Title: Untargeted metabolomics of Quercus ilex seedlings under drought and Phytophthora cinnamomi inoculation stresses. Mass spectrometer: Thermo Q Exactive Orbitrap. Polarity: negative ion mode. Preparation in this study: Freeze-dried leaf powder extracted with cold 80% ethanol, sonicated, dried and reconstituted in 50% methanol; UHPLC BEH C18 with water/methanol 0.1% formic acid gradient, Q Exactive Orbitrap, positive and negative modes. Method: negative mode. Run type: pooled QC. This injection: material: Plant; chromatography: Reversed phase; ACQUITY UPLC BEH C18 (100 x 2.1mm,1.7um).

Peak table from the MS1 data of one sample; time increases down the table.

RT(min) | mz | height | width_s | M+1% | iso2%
12.85 | 91.0036 | 2.9e6 | 3 | - | -
12.86 | 78.9589 | 4.3e6 | 1 | - | -
12.86 | 284.9158 | 2.7e6 | 81 | - | -
12.86 | 306.8977 | 1.1e6 | 64 | - | -
12.87 | 113.5581 | 1.1e6 | 6 | - | -
12.87 | 112.4175 | 1.1e6 | 2 | - | -
12.88 | 112.9816 | 3.1e6 | 4 | - | -
12.89 | 78.9590 | 4.3e6 | 2 | - | -
12.89 | 91.0036 | 3.1e6 | 3 | - | -
12.89 | 112.9822 | 2.8e6 | 3 | - | -
12.89 | 113.5568 | 8.9e5 | 2 | - | -
12.91 | 159.9792 | 1.3e6 | 77 | - | -
12.91 | 600.8295 | 9.0e5 | 71 | - | -
12.92 | 112.9813 | 3.1e6 | 4 | - | -
12.92 | 527.4464 | 3.1e6 | 3 | 36 | 8
12.92 | 588.8473 | 1.3e6 | 101 | - | -
12.92 | 300.9317 | 3.0e6 | 114 | - | -
12.94 | 129.9757 | 1.2e6 | 83 | - | -
12.96 | 113.5567 | 1.3e6 | 5 | - | -
12.97 | 374.8849 | 1.6e6 | 69 | - | -
12.97 | 192.9287 | 9.2e5 | 132 | - | -
12.98 | 526.8247 | 9.4e5 | 61 | - | -
12.99 | 78.9590 | 4.7e6 | 7 | - | -
12.99 | 520.8589 | 1.9e6 | 102 | - | -
13.02 | 378.9182 | 7.9e6 | 151 | 8 | -
13.02 | 452.8717 | 2.8e6 | 96 | - | -
13.02 | 260.9161 | 1.2e6 | 72 | - | -
13.03 | 362.9021 | 1.1e6 | 24 | - | -
13.03 | 458.8372 | 9.6e5 | 28 | - | -
13.03 | 91.0036 | 2.8e6 | 9 | - | -
13.03 | 113.5564 | 1.2e6 | 3 | - | -
13.04 | 576.8634 | 1.6e6 | 11 | 18 | -
13.05 | 384.8842 | 4.2e6 | 81 | - | -
13.05 | 582.8300 | 8.5e5 | 11 | - | -
13.05 | 112.4172 | 1.0e6 | 2 | - | -
13.06 | 316.8966 | 5.2e6 | 60 | - | -
13.06 | 644.8508 | 1.2e6 | 12 | - | -
13.06 | 160.9765 | 3.2e6 | 125 | - | -
13.06 | 440.8887 | 3.1e6 | 9 | - | -
13.06 | 508.8757 | 2.2e6 | 10 | 12 | -
13.06 | 390.8499 | 1.3e6 | 22 | - | -
13.06 | 368.8678 | 1.1e6 | 16 | - | -
13.07 | 304.9138 | 4.0e6 | 13 | - | -
13.07 | 514.8419 | 1.3e6 | 12 | - | -
13.07 | 446.8547 | 1.6e6 | 11 | - | -
13.08 | 394.8912 | 8.3e5 | 12 | - | -
13.08 | 372.9011 | 3.0e6 | 10 | 8 | -
13.08 | 402.8844 | 1.8e6 | 89 | - | -
13.08 | 178.9489 | 9.9e5 | 16 | - | -
13.09 | 248.9093 | 7.0e6 | 17 | - | -
13.09 | 378.8671 | 1.6e6 | 13 | - | -
13.09 | 404.8827 | 9.1e5 | 12 | - | -
13.09 | 175.9593 | 1.6e6 | 17 | - | -
13.09 | 334.8974 | 1.3e6 | 12 | - | -
13.10 | 112.4181 | 1.4e6 | 6 | - | -
13.12 | 91.0036 | 3.0e6 | 4 | - | -
13.12 | 173.9260 | 9.4e5 | 12 | - | -
13.13 | 310.8799 | 1.5e6 | 13 | - | -
13.13 | 188.8938 | 1.1e6 | 9 | - | -
13.13 | 134.8751 | 1.1e6 | 11 | - | -
13.13 | 179.0141 | 1.0e6 | 7 | - | -
13.13 | 268.9070 | 9.8e5 | 11 | - | -
13.13 | 190.8908 | 9.6e5 | 9 | - | -
13.13 | 78.9590 | 6.0e6 | 8 | - | -
13.13 | 198.9226 | 3.0e6 | 11 | - | -
13.13 | 132.8678 | 1.1e6 | 10 | - | -
13.14 | 192.9933 | 6.9e6 | 7 | 5 | -
13.14 | 200.9195 | 1.8e6 | 11 | 14 | -
13.14 | 266.9100 | 1.5e6 | 10 | - | -
13.14 | 136.8720 | 1.2e6 | 7 | - | -
13.14 | 396.8670 | 9.7e5 | 49 | - | -
13.15 | 154.9327 | 2.4e6 | 10 | - | -
13.15 | 340.8632 | 9.0e5 | 10 | - | -
13.15 | 144.9039 | 8.9e5 | 8 | - | -
13.15 | 206.9726 | 4.2e6 | 7 | - | -
13.15 | 156.9296 | 1.3e6 | 11 | - | -
13.15 | 190.9284 | 1.3e6 | 12 | - | -
13.15 | 328.8803 | 1.2e6 | 11 | - | -
13.15 | 180.8620 | 9.5e5 | 10 | - | -
13.16 | 527.4465 | 1.5e6 | 3 | 45 | -
13.16 | 272.8760 | 9.3e5 | 9 | - | -
13.16 | 264.9342 | 1.2e6 | 11 | - | -
13.16 | 158.9284 | 9.5e5 | 11 | - | -
13.17 | 202.9183 | 1.2e6 | 11 | - | -
13.17 | 250.8939 | 1.2e6 | 8 | - | -
13.17 | 78.9590 | 7.3e6 | 2 | - | -
13.18 | 300.8808 | 1.3e6 | 13 | - | -
13.18 | 110.9429 | 1.0e6 | 10 | - | -
13.19 | 346.8860 | 1.6e6 | 12 | - | -
13.19 | 204.0301 | 1.2e6 | 138 | - | -
13.19 | 252.8909 | 7.6e5 | 9 | - | -
13.19 | 206.8853 | 1.1e6 | 8 | - | -
13.19 | 302.8653 | 8.3e5 | 7 | - | -
13.20 | 166.9936 | 3.6e6 | 11 | - | -
13.20 | 266.9187 | 9.4e5 | 4 | - | -
13.20 | 96.9721 | 9.0e5 | 7 | - | -
13.20 | 325.1840 | 5.2e6 | 6 | 21 | 6
13.20 | 112.4176 | 3.3e6 | 3 | - | -
13.20 | 208.9168 | 2.9e6 | 14 | - | -
13.20 | 204.8884 | 2.0e6 | 8 | - | -
13.20 | 180.9219 | 1.1e6 | 14 | - | -
13.21 | 278.8987 | 3.4e6 | 8 | - | -
13.21 | 294.9147 | 2.9e6 | 17 | - | -
13.21 | 154.9736 | 2.4e6 | 8 | - | -
13.21 | 311.1684 | 1.9e6 | 5 | 21 | -
13.21 | 115.9962 | 1.2e6 | 5 | - | -
13.21 | 297.1527 | 1.1e6 | 4 | - | -
13.21 | 240.9431 | 1.1e6 | 13 | - | -
13.21 | 318.8815 | 7.8e5 | 7 | - | -
13.22 | 260.8880 | 8.9e5 | 7 | - | -
13.22 | 113.5558 | 5.6e6 | 2 | - | -
13.23 | 134.8944 | 4.9e6 | 1 | - | -
13.23 | 248.0798 | 4.6e6 | 3 | 35 | -
13.23 | 326.8652 | 9.7e5 | 1 | - | -
13.23 | 520.9095 | 8.8e5 | 2 | - | -
13.23 | 324.8684 | 8.0e5 | 2 | - | -
13.24 | 248.8492 | 3.8e6 | 2 | - | -
13.24 | 246.8522 | 3.3e6 | 2 | - | -
13.24 | 250.8470 | 2.3e6 | 2 | - | -
13.24 | 146.9659 | 1.8e6 | 6 | - | -
13.24 | 166.9241 | 1.7e6 | 4 | - | -
13.24 | 240.9335 | 1.5e6 | 3 | - | -
13.24 | 232.9145 | 1.3e6 | 3 | - | -
13.24 | 213.9105 | 9.7e5 | 4 | - | -
13.24 | 126.9050 | 8.8e5 | 6 | - | -
13.24 | 252.8450 | 8.1e5 | 2 | - | -
13.24 | 194.8595 | 8.1e5 | 5 | - | -
13.24 | 164.9270 | 5.2e6 | 4 | - | -
13.24 | 191.9461 | 1.7e6 | 5 | - | -
13.24 | 396.9549 | 1.6e6 | 2 | - | -
13.24 | 309.9009 | 1.1e6 | 3 | - | -
13.24 | 104.9538 | 9.3e5 | 4 | - | -
13.24 | 114.9338 | 9.1e5 | 4 | - | -
13.24 | 238.8804 | 8.5e5 | 4 | - | -
13.24 | 292.9051 | 8.4e5 | 4 | - | -
13.25 | 174.8287 | 7.1e6 | 2 | - | -
13.25 | 135.8945 | 3.3e6 | 3 | - | -
13.25 | 231.8844 | 3.3e6 | 3 | - | -
13.25 | 176.8261 | 2.4e6 | 2 | - | -
13.25 | 102.9566 | 1.9e6 | 4 | - | -
13.25 | 132.9000 | 1.7e6 | 3 | - | -
13.25 | 178.9630 | 1.6e6 | 4 | - | -
13.25 | 260.7716 | 1.1e6 | 2 | - | -
13.25 | 137.8916 | 1.0e6 | 3 | - | -
13.25 | 255.8220 | 9.9e5 | 1 | - | -
13.25 | 274.8869 | 9.1e5 | 4 | - | -
13.25 | 156.8953 | 8.0e5 | 2 | - | -
13.25 | 257.8189 | 7.6e5 | 2 | - | -
13.25 | 155.8655 | 7.2e6 | 2 | - | -
13.25 | 351.8429 | 2.2e6 | 3 | - | -
13.25 | 216.8986 | 1.7e6 | 4 | - | -
13.25 | 157.8625 | 1.6e6 | 2 | - | -
13.25 | 262.7687 | 1.2e6 | 2 | - | -
13.25 | 154.8686 | 1.2e6 | 2 | - | -
13.25 | 233.8817 | 1.1e6 | 3 | - | -
13.25 | 154.8984 | 1.0e6 | 3 | - | -
13.25 | 181.9173 | 9.1e5 | 2 | - | -
13.25 | 156.8656 | 9.0e5 | 1 | - | -
13.25 | 232.8333 | 8.7e5 | 3 | - | -
13.25 | 167.8365 | 8.5e5 | 2 | - | -
13.25 | 169.8338 | 8.3e5 | 2 | - | -
13.25 | 243.9174 | 8.1e5 | 4 | - | -
13.25 | 188.8658 | 7.6e5 | 3 | - | -
13.26 | 201.8019 | 7.7e6 | 2 | - | -
13.26 | 154.9281 | 6.3e6 | 3 | - | -
13.26 | 125.0007 | 5.9e6 | 4 | - | -
13.26 | 230.9343 | 5.0e6 | 3 | - | -
13.26 | 246.9503 | 3.3e6 | 3 | - | -
13.26 | 277.8209 | 3.3e6 | 2 | - | -
13.26 | 193.8154 | 3.3e6 | 2 | - | -
13.26 | 160.8416 | 3.0e6 | 2 | - | -
13.26 | 244.9403 | 3.0e6 | 2 | - | -
13.26 | 162.8387 | 2.6e6 | 2 | - | -
13.26 | 156.9250 | 2.3e6 | 3 | - | -
13.26 | 208.9525 | 2.2e6 | 3 | - | -
13.26 | 111.9750 | 1.8e6 | 3 | - | -
13.26 | 205.8394 | 1.5e6 | 2 | - | -
13.26 | 119.9465 | 1.4e6 | 3 | - | -
13.26 | 79.9571 | 1.2e6 | 2 | - | -
13.26 | 207.8366 | 1.2e6 | 2 | - | -
13.26 | 228.6070 | 1.0e6 | 3 | - | -
13.26 | 126.9528 | 1.0e6 | 3 | - | -
13.26 | 328.9113 | 9.9e5 | 3 | - | -
13.26 | 230.9047 | 9.6e5 | 2 | - | -
13.26 | 225.3652 | 9.6e5 | 2 | - | -
13.26 | 94.9807 | 8.6e5 | 2 | - | -
13.26 | 224.8268 | 8.3e5 | 1 | - | -
13.26 | 108.9965 | 8.1e5 | 3 | - | -
13.26 | 110.4236 | 7.6e5 | 3 | - | -
13.26 | 132.9462 | 3.3e6 | 2 | - | -
13.26 | 181.9471 | 2.4e6 | 3 | - | -
13.26 | 175.9811 | 2.0e6 | 2 | - | -
13.26 | 92.9279 | 1.2e6 | 2 | - | -
13.26 | 225.3678 | 1.0e6 | 3 | - | -
13.26 | 164.8357 | 9.2e5 | 2 | - | -
13.26 | 271.8321 | 8.1e5 | 2 | - | -
13.27 | 113.5546 | 5.9e6 | 2 | - | -
13.27 | 305.0486 | 1.8e6 | 3 | - | -
13.27 | 353.8397 | 1.6e6 | 2 | - | -
13.27 | 123.0120 | 9.8e5 | 4 | - | -
